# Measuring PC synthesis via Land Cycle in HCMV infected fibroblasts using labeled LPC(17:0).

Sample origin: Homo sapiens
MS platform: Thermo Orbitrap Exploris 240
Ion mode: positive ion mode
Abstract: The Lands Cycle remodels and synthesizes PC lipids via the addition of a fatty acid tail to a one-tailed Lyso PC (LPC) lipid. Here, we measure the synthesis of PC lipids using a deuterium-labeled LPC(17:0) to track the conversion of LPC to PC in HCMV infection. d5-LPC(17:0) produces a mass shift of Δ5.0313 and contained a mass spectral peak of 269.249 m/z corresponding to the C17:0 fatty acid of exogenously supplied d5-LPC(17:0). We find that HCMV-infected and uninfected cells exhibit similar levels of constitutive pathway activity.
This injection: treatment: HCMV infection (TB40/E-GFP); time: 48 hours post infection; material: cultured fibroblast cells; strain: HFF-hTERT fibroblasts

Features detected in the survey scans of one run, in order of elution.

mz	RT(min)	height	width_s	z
929.5110	6.40	1.9e5	5	1
845.5140	6.40	1.8e5	7	1
823.5323	6.40	9.1e4	7	-
647.4222	6.40	7.4e4	3	-
761.5874	6.40	5.9e4	9	-
665.4327	6.40	5.9e4	4	-
625.5188	6.42	3.1e5	5	1
885.5479	6.42	2.5e5	5	1
1195.7669	6.42	8.5e4	3	-
362.3394	6.42	8.4e4	3	-
534.4517	6.42	6.1e4	26	-
421.3652	6.43	1.0e5	4	-
792.5742	6.44	5.7e5	5	1
339.2893	6.44	4.8e5	10	1
819.5114	6.44	3.3e5	4	1
775.5476	6.44	2.9e5	6	1
757.5371	6.44	1.3e5	4	1
433.3312	6.44	1.2e5	15	1
759.5138	6.44	1.1e5	4	1
437.3600	6.44	1.0e5	4	-
578.4990	6.44	7.4e4	3	-
887.4981	6.44	7.1e4	4	-
754.5589	6.44	5.4e4	3	-
273.0909	6.44	5.0e4	5	-
840.5738	6.46	8.4e4	12	1
589.5189	6.47	2.7e5	8	1
866.5739	6.47	2.5e5	8	1
849.5475	6.47	1.4e5	9	-
893.5112	6.47	1.0e5	10	1
791.5278	6.47	5.0e4	7	-
914.5737	6.48	4.6e5	4	1
723.5406	6.48	3.3e5	9	1
1026.6921	6.48	3.0e5	3	1
919.5304	6.48	2.9e5	4	1
871.5294	6.48	2.5e5	8	1
702.5063	6.48	2.0e5	12	1
1048.6741	6.48	2.0e5	3	1
690.5066	6.48	1.8e5	14	-
1243.7888	6.48	1.6e5	4	1
637.5187	6.48	1.5e5	4	1
367.3763	6.48	1.2e5	7	-
941.5111	6.48	1.1e5	4	-
739.5669	6.48	5.6e4	7	-
662.4987	6.48	5.3e4	12	-
801.5519	6.50	1.3e5	3	1
1265.7708	6.50	1.3e5	3	1
562.5193	6.50	1.1e5	3	-
240.2686	6.50	1.1e5	4	-
736.5483	6.50	5.8e4	11	-
975.4695	6.50	5.0e4	4	-
884.6054	6.51	4.9e5	4	1
900.5609	6.51	2.0e5	4	1
985.4988	6.51	1.9e5	5	1
640.5870	6.51	1.4e5	5	1
618.5501	6.51	1.1e5	4	-
911.4984	6.51	1.0e5	4	-
979.4812	6.51	9.9e4	4	-
850.5509	6.51	8.8e4	9	-
933.4851	6.51	6.5e4	3	-
961.5182	6.51	5.7e4	3	-
706.5378	6.51	5.5e4	9	-
924.2683	6.53	3.4e5	4	1
463.3782	6.53	2.2e5	6	1
974.6679	6.53	1.6e5	5	1
520.4208	6.53	8.8e4	5	-
445.3675	6.53	8.8e4	4	-
691.5101	6.53	7.9e4	13	-
1002.4891	6.53	6.2e4	5	1
780.5739	6.54	4.0e5	5	1
763.5475	6.54	3.5e5	4	1
327.2893	6.54	2.5e5	5	-
677.5589	6.54	2.3e5	7	1
1277.7701	6.54	1.2e5	3	-
1255.7891	6.54	9.5e4	4	1
807.5113	6.55	2.5e5	6	1
536.5035	6.55	1.2e5	7	-
745.5372	6.55	9.5e4	7	1
738.6235	6.55	9.2e4	4	1
875.4989	6.55	8.1e4	7	-
448.2693	6.55	5.2e4	57	-
854.5740	6.57	5.4e5	5	1
837.5475	6.57	3.3e5	5	1
878.5741	6.57	3.2e5	5	1
883.5299	6.57	3.1e5	5	1
601.5187	6.57	2.3e5	5	1
881.5112	6.57	2.0e5	5	1
861.5492	6.57	1.5e5	5	1
818.5898	6.57	1.2e5	7	1
823.5453	6.57	1.1e5	6	-
905.5108	6.57	9.1e4	5	-
845.5280	6.57	7.3e4	12	1
830.5898	6.57	6.1e4	3	-
365.3050	6.57	5.0e4	7	-
719.5691	6.58	5.7e5	8	1
679.4481	6.58	2.1e5	4	1
469.3652	6.58	1.8e5	3	1
696.4747	6.58	1.6e5	3	-
548.5036	6.58	1.4e5	3	-
741.5513	6.58	1.0e5	9	1
610.5766	6.58	7.7e4	6	-
949.4988	6.58	5.2e4	3	-
916.5895	6.59	5.0e5	5	1
921.5447	6.59	3.6e5	5	1
401.2793	6.59	2.9e5	7	1
711.5406	6.59	2.5e5	8	1
639.5345	6.59	2.0e5	5	1
899.5631	6.59	1.5e5	5	-
943.5269	6.59	1.4e5	4	1
528.4038	6.59	1.1e5	14	-
480.4177	6.59	1.0e5	5	-
378.3133	6.59	9.9e4	4	-
472.3551	6.59	8.7e4	5	-
396.3240	6.59	5.1e4	4	-
729.5252	6.61	2.0e5	19	-
562.5192	6.61	1.7e5	4	1
1209.7825	6.61	1.0e5	3	1
417.2532	6.61	6.3e4	5	-
512.5036	6.62	1.9e5	8	1
738.5485	6.62	1.2e5	3	-
698.5564	6.62	6.5e4	9	-
770.4935	6.64	1.4e5	20	1
751.5475	6.64	1.3e5	6	-
802.5950	6.64	8.7e4	17	-
712.5271	6.64	5.4e4	10	-
773.5295	6.65	2.7e5	4	-
790.2471	6.65	1.5e5	4	1
709.5532	6.65	1.3e5	16	1
795.5112	6.65	1.0e5	3	1
768.5744	6.65	9.4e4	4	-
559.5172	6.65	8.1e4	3	-
277.1797	6.65	6.5e4	15	-
732.5540	6.65	5.4e4	8	-
880.5895	6.66	6.4e5	7	1
373.0441	6.66	5.3e5	4	1
728.5219	6.66	5.0e5	16	-
357.0127	6.66	3.1e5	4	-
638.6555	6.66	2.3e5	6	1
324.9864	6.66	2.2e5	4	-
907.5268	6.66	2.2e5	7	1
427.2948	6.66	2.2e5	7	1
748.5115	6.66	2.1e5	16	-
401.0755	6.66	2.0e5	4	-
342.9971	6.66	1.7e5	4	-
811.5450	6.66	1.4e5	6	-
847.5294	6.66	1.4e5	5	1
354.3730	6.66	1.1e5	3	-
864.6395	6.66	1.0e5	3	-
806.5897	6.66	9.6e4	7	-
299.0616	6.66	7.4e4	8	-
1257.7800	6.66	7.2e4	5	-
282.2791	6.66	7.0e4	7	-
603.5345	6.68	6.4e5	8	1
863.5630	6.68	3.2e5	7	1
565.5186	6.68	1.9e5	4	-
766.5581	6.68	1.5e5	4	-
1235.7985	6.68	1.3e5	7	1
225.0428	6.68	1.1e5	5	-
469.3287	6.68	8.2e4	13	-
363.1566	6.68	7.5e4	59	-
454.3738	6.68	6.9e4	13	-
792.4752	6.68	5.9e4	8	-
1062.6895	6.69	4.9e5	4	1
928.5893	6.69	2.7e5	5	1
933.5458	6.69	2.0e5	3	1
771.5136	6.69	1.7e5	6	-
548.4672	6.69	1.1e5	15	1
624.6398	6.69	9.7e4	6	-
866.4905	6.69	9.4e4	8	-
651.5342	6.69	8.6e4	4	-
636.5919	6.69	8.3e4	3	-
550.3526	6.69	6.5e4	25	-
440.3582	6.69	6.2e4	69	-
558.4210	6.69	5.8e4	30	-
632.5278	6.70	2.9e5	4	-
778.5371	6.70	2.5e5	16	-
506.4335	6.70	1.7e5	5	-
553.3896	6.70	1.5e5	5	-
404.3290	6.70	1.4e5	7	-
989.4857	6.70	8.0e4	3	-
786.6000	6.70	6.6e4	8	-
592.5146	6.70	6.4e4	3	-
753.5426	6.70	6.0e4	11	-
448.3502	6.70	5.7e4	11	-
568.5658	6.70	5.7e4	6	-
752.5792	6.70	5.4e4	5	-
876.6390	6.72	3.8e5	4	1
679.4479	6.72	2.9e5	4	1
898.6211	6.72	2.8e5	5	1
844.5085	6.72	2.3e5	13	1
988.6833	6.72	2.3e5	4	1
999.5142	6.72	2.3e5	4	1
914.5759	6.72	1.5e5	4	1
726.5040	6.72	1.5e5	11	-
422.3395	6.72	1.4e5	7	-
993.4975	6.72	1.3e5	7	-
258.2702	6.72	8.9e4	6	-
1016.5051	6.72	7.4e4	3	-
638.4989	6.72	7.2e4	11	-
406.3260	6.72	5.4e4	6	-
721.4603	6.73	2.8e5	4	-
